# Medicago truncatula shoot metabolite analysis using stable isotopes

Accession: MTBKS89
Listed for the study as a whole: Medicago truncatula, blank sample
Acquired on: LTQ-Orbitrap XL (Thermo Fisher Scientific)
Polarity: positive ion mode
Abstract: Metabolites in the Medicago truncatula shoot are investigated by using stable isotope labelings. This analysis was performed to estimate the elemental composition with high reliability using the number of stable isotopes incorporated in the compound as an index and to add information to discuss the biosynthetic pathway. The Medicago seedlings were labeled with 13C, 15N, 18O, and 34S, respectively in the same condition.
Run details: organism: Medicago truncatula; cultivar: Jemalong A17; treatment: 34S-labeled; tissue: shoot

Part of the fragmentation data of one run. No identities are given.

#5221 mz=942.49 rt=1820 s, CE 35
 ProductMz height [%]
    275.27          5
    323.08          8
    367.17          6
    575.21         20
    589.29         38
    603.18         53
    659.13        100
    677.29         61
    897.57         11
    898.47         13

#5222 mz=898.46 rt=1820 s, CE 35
 ProductMz height [%]
    275.22          9
    319.13          7
    439.26          4
    505.19          4
    545.23         13
    559.16          5
    615.21         29
    616.30          5
    633.24        100
    634.33         18

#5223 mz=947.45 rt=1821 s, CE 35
 ProductMz height [%]
    699.60          5
    861.55          5
    903.55        100

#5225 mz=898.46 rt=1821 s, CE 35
 ProductMz height [%]
    275.26          9
    319.14          5
    323.17          4
    439.31          4
    505.09          4
    545.26         13
    615.25         28
    633.21        100
    634.26         15
    812.34          5

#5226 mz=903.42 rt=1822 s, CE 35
 ProductMz height [%]
    655.47          3
    817.51          6
    859.53        100

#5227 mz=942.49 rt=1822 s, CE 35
 ProductMz height [%]
    275.40          7
    319.23          6
    323.21          5
    549.31          4
    575.31          5
    589.23         21
    603.17         16
    659.20         34
    677.30        100
    898.53          7

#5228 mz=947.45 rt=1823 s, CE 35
 ProductMz height [%]
    861.59          5
    903.53        100

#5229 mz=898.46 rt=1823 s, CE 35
 ProductMz height [%]
    275.33          8
    289.26          3
    319.09          6
    505.21          4
    545.28         13
    546.34          5
    615.20         28
    616.20          8
    633.21        100
    634.23         26

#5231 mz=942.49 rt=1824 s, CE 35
 ProductMz height [%]
    275.27          7
    439.29          5
    589.26         15
    590.41          5
    603.30          6
    659.20         31
    660.30          6
    677.20        100
    678.28         22
    897.43          6

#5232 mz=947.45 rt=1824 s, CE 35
 ProductMz height [%]
    861.55          5
    903.50        100

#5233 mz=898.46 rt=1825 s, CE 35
 ProductMz height [%]
    275.28          9
    319.25          8
    381.34          4
    395.22          4
    483.39          4
    505.16          5
    545.21         12
    559.26          6
    615.22         24
    633.21        100

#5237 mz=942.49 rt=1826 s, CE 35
 ProductMz height [%]
    275.23          8
    367.05          4
    589.19         17
    590.35          4
    659.23         23
    660.24          6
    677.25        100
    678.20         20
    856.49          4
    897.54          4

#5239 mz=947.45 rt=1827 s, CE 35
 ProductMz height [%]
    861.56          5
    903.56        100

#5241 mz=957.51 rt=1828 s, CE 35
 ProductMz height [%]
    454.94         19
    616.04         24
    691.88         29
    777.29         20
    785.22         20
    826.96         24
    846.02         34
    872.54         21
    913.68         46
    939.56        100

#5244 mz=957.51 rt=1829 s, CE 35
 ProductMz height [%]
    615.21         50
    683.35         35
    691.63         27
    811.31         42
    894.29         49
    911.55         59
    913.57        100
    925.19         37
    939.18         43
    939.85         30

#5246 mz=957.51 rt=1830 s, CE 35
 ProductMz height [%]
    706.98         38
    710.06         36
    787.77         37
    803.38         36
    812.09         56
    894.85         55
    912.56         35
    914.65         36
    925.69        100
    940.18         82

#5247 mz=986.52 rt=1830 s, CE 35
 ProductMz height [%]
    318.88          7
    409.49          6
    411.32          5
    593.23          6
    633.27         27
    645.33          8
    703.18         33
    721.27        100
    900.45          7
    942.22          8

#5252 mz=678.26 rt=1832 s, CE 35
 ProductMz height [%]
    554.66         11
    555.29        100
    614.19          4
    646.15         88
    659.37          5
    660.39          7

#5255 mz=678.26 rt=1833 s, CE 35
 ProductMz height [%]
    554.42         52
    555.26        100
    614.19          4
    645.31         27
    646.16         94
    659.34          3

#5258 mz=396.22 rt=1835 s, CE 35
 ProductMz height [%]
    144.97          6
    231.15         17
    248.99        100
    337.36          7
    377.36         25
    378.11          6
    378.82         60

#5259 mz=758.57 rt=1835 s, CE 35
 ProductMz height [%]
    502.66          3
    612.20          4
    711.87          8
    714.40        100
    715.57         20
    726.52          5
    740.28         12

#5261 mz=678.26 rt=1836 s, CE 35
 ProductMz height [%]
    554.40         43
    555.30        100
    614.08          3
    645.27         27
    646.11         84
    659.25          3

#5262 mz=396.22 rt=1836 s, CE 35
 ProductMz height [%]
    144.99          6
    231.15         15
    248.97        100
    337.26          6
    377.40         20
    378.02          5
    378.68         51

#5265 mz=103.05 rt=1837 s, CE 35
 ProductMz height [%]
     59.88        100
     74.91          5
     81.77         90
     85.99         13
     90.70         64

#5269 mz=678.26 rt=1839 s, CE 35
 ProductMz height [%]
    555.15        100
    613.95          5
    635.48          5
    636.51          8
    646.12         76
    659.73          4
    660.41          8
    661.06          4

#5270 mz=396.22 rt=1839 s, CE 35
 ProductMz height [%]
    127.07          3
    145.02          6
    231.14         17
    249.07        100
    266.19          5
    335.18          3
    337.41          7
    355.43          3
    377.41         29
    378.56         68

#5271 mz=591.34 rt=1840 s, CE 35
 ProductMz height [%]
    343.46         18
    431.23         15
    449.41         17
    458.12         24
    536.98         22
    545.58         16
    547.34         51
    555.06         26
    563.33         15
    573.10        100

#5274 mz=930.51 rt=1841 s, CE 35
 ProductMz height [%]
    457.27         63
    503.10         44
    567.05         36
    603.11         40
    613.01         31
    645.11         36
    646.45        100
    647.56         51
    664.29         69
    911.47         31

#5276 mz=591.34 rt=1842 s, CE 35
 ProductMz height [%]
    325.09         20
    394.40         20
    403.17         20
    449.31         26
    505.43         24
    526.06         17
    545.63         17
    547.30         31
    572.72         31
    573.37        100

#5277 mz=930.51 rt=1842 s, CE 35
 ProductMz height [%]
    567.76         65
    612.67         32
    631.26         37
    646.31         49
    648.08         64
    745.75         33
    858.49         34
    887.68         37
    899.46         38
    913.45        100

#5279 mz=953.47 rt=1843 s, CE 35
 ProductMz height [%]
    435.35         10
    453.27         23
    567.27          4
    579.20         15
    597.12         55
    611.35         10
    615.06         15
    755.17        100
    773.06         21
    791.02          6

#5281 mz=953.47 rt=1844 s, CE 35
 ProductMz height [%]
    435.42         12
    436.36         10
    568.28         12
    580.24         16
    597.09         34
    598.07         44
    616.37         11
    755.46         42
    756.25        100
    774.20         10

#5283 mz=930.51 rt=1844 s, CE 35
 ProductMz height [%]
    457.14         26
    503.06         30
    567.18         35
    645.27         26
    646.53        100
    647.42         33
    649.26         36
    664.44         36
    780.70         35
    912.49         23

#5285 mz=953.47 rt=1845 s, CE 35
 ProductMz height [%]
    435.40         12
    453.28         22
    579.19         14
    597.13         59
    611.25         10
    614.70          3
    615.33         10
    755.18        100
    772.96         22
    790.86          5

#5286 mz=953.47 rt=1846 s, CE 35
 ProductMz height [%]
    426.38          9
    436.56         11
    453.44         11
    454.25         19
    580.15         13
    597.47         31
    598.26         35
    616.05         16
    755.32         37
    756.33        100

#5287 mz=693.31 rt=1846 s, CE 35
 ProductMz height [%]
    415.30          3
    479.39          5
    570.13         77
    629.31          4
    660.74         14
    661.39        100
    675.25         12

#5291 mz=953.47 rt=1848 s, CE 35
 ProductMz height [%]
    407.43          3
    435.37         14
    453.30         25
    567.29          3
    579.23         14
    597.10         58
    611.23          9
    615.18         10
    755.23        100
    773.02         16

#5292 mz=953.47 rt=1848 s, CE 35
 ProductMz height [%]
    435.39         13
    453.37         14
    454.44         19
    597.09         51
    598.20         44
    611.43         13
    755.28         43
    756.33        100
    773.48         12
    935.75         17

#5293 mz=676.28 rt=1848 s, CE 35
 ProductMz height [%]
    216.11         28
    234.02         16
    500.14        100
    553.22         67
    554.17         28
    630.74         16
    631.77         22
    644.19         37
    657.55         33
    658.32         82

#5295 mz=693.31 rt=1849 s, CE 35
 ProductMz height [%]
    570.17         48
    647.26          4
    649.43          6
    661.24        100
    674.33          4
    675.39         16

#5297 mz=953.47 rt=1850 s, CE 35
 ProductMz height [%]
    435.32         13
    453.29         24
    471.14          4
    567.37          4
    579.21         17
    597.11         65
    611.27         11
    615.25         13
    755.17        100
    773.02         17

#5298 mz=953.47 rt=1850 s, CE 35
 ProductMz height [%]
    453.37         41
    454.41         34
    580.05         22
    597.05         29
    598.26         45
    611.59         17
    612.57         20
    755.21         48
    756.30        100
    910.59         15

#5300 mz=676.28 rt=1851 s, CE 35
 ProductMz height [%]
    251.79         30
    392.55         28
    500.09        100
    553.36         41
    554.21         35
    632.56         61
    640.31         42
    644.51         58
    657.50         32
    658.44         84

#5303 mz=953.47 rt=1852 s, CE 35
 ProductMz height [%]
    407.35          4
    435.35         15
    453.28         28
    471.19          4
    579.25         14
    597.13         62
    611.29         14
    615.17         16
    755.21        100
    773.03         17

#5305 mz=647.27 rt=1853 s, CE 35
 ProductMz height [%]
    285.26          3
    303.18          7
    571.34          5
    615.22        100
    629.23         10

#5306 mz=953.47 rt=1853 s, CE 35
 ProductMz height [%]
    435.41         36
    453.43         56
    454.29         48
    598.16         99
    612.28         21
    615.25         48
    755.80         98
    756.52        100
    890.59         19
    909.90         50

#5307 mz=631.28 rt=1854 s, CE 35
 ProductMz height [%]
    599.27        100

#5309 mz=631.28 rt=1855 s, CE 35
 ProductMz height [%]
    599.26        100
    600.32         26

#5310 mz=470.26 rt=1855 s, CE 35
 ProductMz height [%]
    230.96         26
    249.08         32
    303.10          9
    304.02         28
    309.21         10
    327.11         29
    344.99         18
    362.20         14
    362.88        100
    452.32          6

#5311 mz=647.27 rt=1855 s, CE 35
 ProductMz height [%]
    285.25          5
    303.14          8
    571.31          6
    615.25        100
    629.32          7

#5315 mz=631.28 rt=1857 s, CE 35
 ProductMz height [%]
    599.27        100
    600.25         28

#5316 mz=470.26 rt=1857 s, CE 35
 ProductMz height [%]
    230.99         30
    248.95         39
    283.22          6
    303.33         23
    304.04         26
    309.21          8
    327.18         30
    345.16         22
    362.33         30
    362.94        100

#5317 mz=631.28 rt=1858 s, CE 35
 ProductMz height [%]
    599.45         36
    600.30        100

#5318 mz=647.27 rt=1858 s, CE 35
 ProductMz height [%]
    285.18          4
    303.17          7
    571.35          5
    615.25        100
    629.44          5

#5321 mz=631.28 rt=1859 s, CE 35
 ProductMz height [%]
    599.30        100
    600.29         25

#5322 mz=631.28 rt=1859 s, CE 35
 ProductMz height [%]
    599.76         42
    600.37        100

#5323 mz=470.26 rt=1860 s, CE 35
 ProductMz height [%]
    231.00         22
    248.01          7
    249.11         27
    303.27         22
    304.05         22
    309.27          7
    327.16         25
    345.00         17
    362.30         31
    362.96        100

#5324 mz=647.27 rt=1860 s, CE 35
 ProductMz height [%]
    285.17          4
    303.19          9
    571.38          7
    615.25        100
    629.41          6

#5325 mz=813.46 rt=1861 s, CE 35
 ProductMz height [%]
    381.46          6
    421.42         24
    439.34         50
    457.41         64
    579.31          8
    597.38         26
    614.64          9
    615.29        100
    633.11         34
    769.62         12

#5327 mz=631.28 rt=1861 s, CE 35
 ProductMz height [%]
    599.25        100
    600.27         27

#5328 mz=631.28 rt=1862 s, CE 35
 ProductMz height [%]
    599.47         36
    600.29        100

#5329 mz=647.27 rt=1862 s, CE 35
 ProductMz height [%]
    285.27          5
    303.24         10
    571.38          6
    615.24        100
    629.29          6

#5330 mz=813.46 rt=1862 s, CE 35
 ProductMz height [%]
    421.49         28
    438.87          8
    439.48         61
    457.31         74
    519.41          9
    597.56         20
    615.35        100
    632.88         27
    769.08         14
    794.88         16

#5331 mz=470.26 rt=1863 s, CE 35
 ProductMz height [%]
    231.00         33
    249.12         33
    303.21         10
    304.00         25
    327.09         34
    344.90         23
    362.22         19
    362.87        100
    451.76         12
    452.48         12

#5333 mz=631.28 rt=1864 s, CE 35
 ProductMz height [%]
    599.23        100
    600.26         29

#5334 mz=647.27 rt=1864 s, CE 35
 ProductMz height [%]
    285.13          4
    301.20          3
    303.25          8
    571.28          6
    615.21        100
    629.32          7

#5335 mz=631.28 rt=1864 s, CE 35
 ProductMz height [%]
    599.74         25
    600.35        100

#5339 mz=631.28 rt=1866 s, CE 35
 ProductMz height [%]
    599.25        100
    600.27         30

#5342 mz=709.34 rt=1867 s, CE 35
 ProductMz height [%]
    533.39        100

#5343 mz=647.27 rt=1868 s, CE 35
 ProductMz height [%]
    285.32          5
    303.27          8
    345.28          3
    571.32          4
    603.40          4
    615.30        100
    629.22         10

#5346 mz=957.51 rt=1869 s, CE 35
 ProductMz height [%]
    557.21         53
    612.89        100
    649.22         69
    719.77         45
    755.52         75
    767.44         36
    794.60         37
    911.40         57
    913.62         51
    939.69         53

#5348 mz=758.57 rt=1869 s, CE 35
 ProductMz height [%]
    281.19         16
    503.14         11
    621.18         11
    672.22         12
    698.68         10
    714.44        100
    715.47         34
    722.14         14
    740.40         41
    741.17         18

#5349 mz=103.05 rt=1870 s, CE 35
 ProductMz height [%]
     59.98        100
     81.80         88
     86.04          9
     90.74         55

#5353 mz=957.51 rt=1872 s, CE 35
 ProductMz height [%]
    455.14         64
    456.50         75
    650.15         98
    692.75         93
    812.69         89
    827.43         84
    880.57         69
    895.72         74
    914.83         65
    940.28        100

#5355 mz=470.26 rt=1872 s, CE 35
 ProductMz height [%]
    231.13         30
    248.20         15
    249.06         44
    303.31         28
    304.00         56
    309.20         11
    327.03         52
    345.05        100
    362.33         23
    362.96         69

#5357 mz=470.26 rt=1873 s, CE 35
 ProductMz height [%]
    231.08         28
    248.06         10
    249.08         41
    303.12         24
    303.92         58
    309.22         12
    327.06         36
    345.05        100
    362.31         12
    362.93         78

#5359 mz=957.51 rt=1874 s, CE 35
 ProductMz height [%]
    632.21         63
    700.62         26
    807.61         42
    810.55         27
    811.65         71
    872.57         30
    889.32         25
    911.70         44
    914.01         47
    939.90        100

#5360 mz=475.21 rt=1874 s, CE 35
 ProductMz height [%]
    213.11          7
    214.07         13
    287.11        100
    343.22         24
    344.17          4
    373.29          8
    387.25         14
    417.23         58

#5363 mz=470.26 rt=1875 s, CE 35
 ProductMz height [%]
    204.92         15
    231.06         35
    248.97         46
    303.32         30
    304.01         49
    327.06         44
    345.12        100
    362.29         12
    362.91         90
    396.86         11

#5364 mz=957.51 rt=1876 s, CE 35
 ProductMz height [%]
    400.52         26
    575.34         26
    630.50         26
    631.28         26
    683.36         26
    739.32         24
    811.15        100
    817.45         25
    911.31         28
    913.29         28

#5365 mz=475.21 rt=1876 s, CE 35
 ProductMz height [%]
    213.08          6
    214.04         13
    287.07        100
    343.16         26
    344.10          3
    373.32         10
    387.31         15
    401.29          3
    417.27         62

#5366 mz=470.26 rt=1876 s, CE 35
 ProductMz height [%]
    248.94         48
    304.04         62
    304.91         56
    327.08         31
    328.19         53
    345.11         36
    346.18        100
    362.76         32
    363.84         94
    453.32         61

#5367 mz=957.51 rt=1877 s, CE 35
 ProductMz height [%]
    556.59         45
    597.24         44
    796.13         65
    812.39         78
    828.53         74
    895.24         42
    897.12         39
    914.70         80
    937.93         50
    940.61        100

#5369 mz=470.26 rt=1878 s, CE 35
 ProductMz height [%]
    204.82         10
    230.98         34
    248.89         49
    303.29         38
    304.05         43
    309.23         12
    327.00         42
    345.12        100
    362.84         95
    381.82          9

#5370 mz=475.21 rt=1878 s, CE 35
 ProductMz height [%]
    213.13          8
    214.01         14
    287.11        100
    343.19         25
    373.21          9
    387.33         13
    401.23          4
    417.20         60

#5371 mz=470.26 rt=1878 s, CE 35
 ProductMz height [%]
    231.03         33
    249.12         33
    303.88         46
    305.01         53
    328.03         43
    345.08         34
    346.16        100
    362.98         46
    363.79         77
    453.29         76

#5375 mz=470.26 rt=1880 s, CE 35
 ProductMz height [%]
    204.99         12
    230.98         32
    249.03         38
    303.33         36
    304.05         41
    309.17         10
    327.04         37
    345.02        100
    362.81         86
    396.82         11

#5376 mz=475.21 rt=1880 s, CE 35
 ProductMz height [%]
    213.04          7
    214.02         12
    287.15        100
    343.15         27
    344.11          4
    373.38         11
    387.21         14
    417.26         64
    457.38          3

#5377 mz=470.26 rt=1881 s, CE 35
 ProductMz height [%]
    231.05         31
    248.99         39
    250.08         30
    303.94         58
    305.03         44
    328.02         45
    345.20         30
    346.20        100
    363.88         66
    453.31         65

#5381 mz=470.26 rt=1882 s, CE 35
 ProductMz height [%]
    231.04         32
    249.08         47
    303.36         35
    304.05         46
    327.07         39
    345.06         99
    362.82        100
    451.36         19
    452.39         13
    453.41         18

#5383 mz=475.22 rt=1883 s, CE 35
 ProductMz height [%]
    213.15          9
    214.08         10
    241.25          3
    287.20        100
    343.23         24
    373.31         11
    387.23         11
    401.40          6
    417.26         54
    457.20         12

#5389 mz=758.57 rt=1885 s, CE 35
 ProductMz height [%]
    596.01          9
    617.64         20
    668.52         10
    699.28         17
    712.97         13
    714.69         14
    715.55        100
    722.51         11
    740.37         41
    741.12         15

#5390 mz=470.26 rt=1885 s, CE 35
 ProductMz height [%]
    231.06         44
    249.06         38
    303.28         46
    304.04         48
    327.14         38
    345.04         90
    362.80        100
    452.14         60
    452.93         27
    461.10         23

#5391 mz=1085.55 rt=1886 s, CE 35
 ProductMz height [%]
    612.00         75
    677.27         54
    771.74         77
    779.28        100
    987.36         47
    999.75         59
   1001.50         99
   1025.45         62
   1041.26         77
   1067.19         75

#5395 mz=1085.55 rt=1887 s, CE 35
 ProductMz height [%]
    393.30         52
    647.19         32
    743.16         74
    833.38         37
    937.65         39
    954.78         31
    960.64         47
    965.38         40
   1013.32         38
   1041.68        100

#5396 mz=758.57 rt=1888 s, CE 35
 ProductMz height [%]
    457.31         23
    474.87         34
    617.39         45
    686.59         23
    714.45         67
    715.53        100
    731.11         22
    740.17         47
    740.81         22
    741.73         26

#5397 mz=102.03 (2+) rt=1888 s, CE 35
 ProductMz height [%]
     59.98        100
     75.05          4
     81.81         75
     86.01         12
     90.66         56

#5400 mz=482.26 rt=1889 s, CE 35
 ProductMz height [%]
    216.91         12
    231.04          8
    249.18          4
    359.05          5
    376.89         10
    428.79          7
    446.35         15
    447.05         55
    463.40          5
    464.74        100

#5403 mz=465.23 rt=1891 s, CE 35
 ProductMz height [%]
    171.16        100
    172.18         10
    249.09          9
    365.24          8
    383.55          8
    401.68          8
    405.44          8
    446.43         26
    447.23         78
    456.37          8

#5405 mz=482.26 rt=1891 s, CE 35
 ProductMz height [%]
    216.95         14
    230.97          7
    249.16          3
    359.18          7
    376.94         11
    428.86          9
    446.31         17
    446.98         73
    464.10         26
    464.85        100

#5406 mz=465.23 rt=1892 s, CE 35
 ProductMz height [%]
    171.14         73
    172.17         14
    231.03         18
    405.36         14
    407.24         13
    419.21         15
    429.25         18
    446.45         20
    447.20        100
    450.33         11

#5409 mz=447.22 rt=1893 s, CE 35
 ProductMz height [%]
    171.20         43
    231.09         77
    361.21         34
    387.36         53
    401.12         84
    423.66         38
    428.23         30
    428.89         57
    429.53        100
    437.28         35

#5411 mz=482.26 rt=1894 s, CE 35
 ProductMz height [%]
    216.96         11
    231.05          7
    248.95          4
    359.01          5
    376.96          9
    428.88          6
    446.24         14
    446.94         63
    463.88         14
    464.83        100

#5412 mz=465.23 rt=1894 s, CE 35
 ProductMz height [%]
    171.22         83
    172.23         14
    230.98         15
    383.41         16
    407.24         31
    419.18         21
    421.33         13
    446.33         13
    447.10        100
    448.43         11

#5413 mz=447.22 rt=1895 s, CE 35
 ProductMz height [%]
    171.24         42
    231.04         49
    360.81         28
    387.04         24
    389.35         31
    401.34         24
    423.77         27
    428.72         49
    429.45        100
    438.39         37

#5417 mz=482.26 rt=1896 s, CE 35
 ProductMz height [%]
    216.87         13
    231.05          7
    359.19          6
    376.90         12
    429.06          6
    446.87         81
    462.64          4
    463.73         15
    464.35         13
    464.97        100

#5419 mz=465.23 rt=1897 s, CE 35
 ProductMz height [%]
    171.10        100
    172.38         14
    383.41         13
    403.13         11
    407.49         21
    419.34         12
    429.31         13
    446.66         32
    447.27         86
    448.33         16

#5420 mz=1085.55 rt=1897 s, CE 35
 ProductMz height [%]
    540.28         86
    746.41         26
    771.07         51
    831.30         62
    841.47         40
    890.32         28
    955.38         28
   1027.62         34
   1041.29        100
   1066.86         61

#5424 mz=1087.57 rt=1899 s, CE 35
 ProductMz height [%]
    427.16         36
    679.52         30
    731.10         55
    777.28         46
    839.00         29
   1002.75         91
   1023.22         45
   1051.91        100
   1069.47         78
   1070.46         34

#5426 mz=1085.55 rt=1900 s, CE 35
 ProductMz height [%]
    459.27         42
    760.59         52
    769.06         54
    941.32         41
   1040.85         54
   1041.88         48
   1049.31         43
   1053.70         49
   1064.20        100
   1067.40         56

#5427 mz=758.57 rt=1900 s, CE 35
 ProductMz height [%]
    493.29         22
    496.41         16
    617.62         18
    628.13         14
    713.95         31
    714.56        100
    715.41         37
    723.27         20
    740.38         29
    741.10         40

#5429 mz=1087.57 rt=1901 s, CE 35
 ProductMz height [%]
    423.43         35
    581.29         50
    599.02         30
    741.26         22
    759.07         24
    760.15         29
    777.13         26
    939.04         58
    940.06         65
    941.13        100

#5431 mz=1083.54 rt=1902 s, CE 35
 ProductMz height [%]
    498.52        100
    655.37         84
    659.03         66
    716.89         49
    847.66         51
    913.05         57
    937.78         50
    965.81         54
    996.92         49
   1039.71         54

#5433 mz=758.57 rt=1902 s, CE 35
 ProductMz height [%]
    424.14         30
    493.23         31
    502.54         21
    517.55         21
    712.05         19
    714.40         65
    715.22        100
    715.84         29
    723.38         44
    740.27         51

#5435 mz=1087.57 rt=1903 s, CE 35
 ProductMz height [%]
    405.37         10
    423.41         41
    581.35         53
    599.28         23
    617.25          8
    760.67         22
    779.05          9
    939.17         17
    940.24         18
    941.09        100

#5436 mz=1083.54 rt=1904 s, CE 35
 ProductMz height [%]
    419.19         70
    659.73         64
    700.69         58
    819.78         97
    856.79         66
    937.57         82
   1037.03        100
   1039.67         57
   1047.60         76
   1066.87         73

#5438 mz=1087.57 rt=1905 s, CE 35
 ProductMz height [%]
    764.57         37
    859.52         50
    918.35         45
    926.64         34
    972.88         75
    991.71         33
   1043.64         30
   1044.53        100
   1045.46         23
   1058.05         20

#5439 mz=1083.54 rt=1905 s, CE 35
 ProductMz height [%]
    635.48        100
    830.40         14
    909.09         29
    911.38         17
    912.63         87
   1000.35         23
   1037.99         21
   1040.30         32
   1048.11         14
   1066.56         58
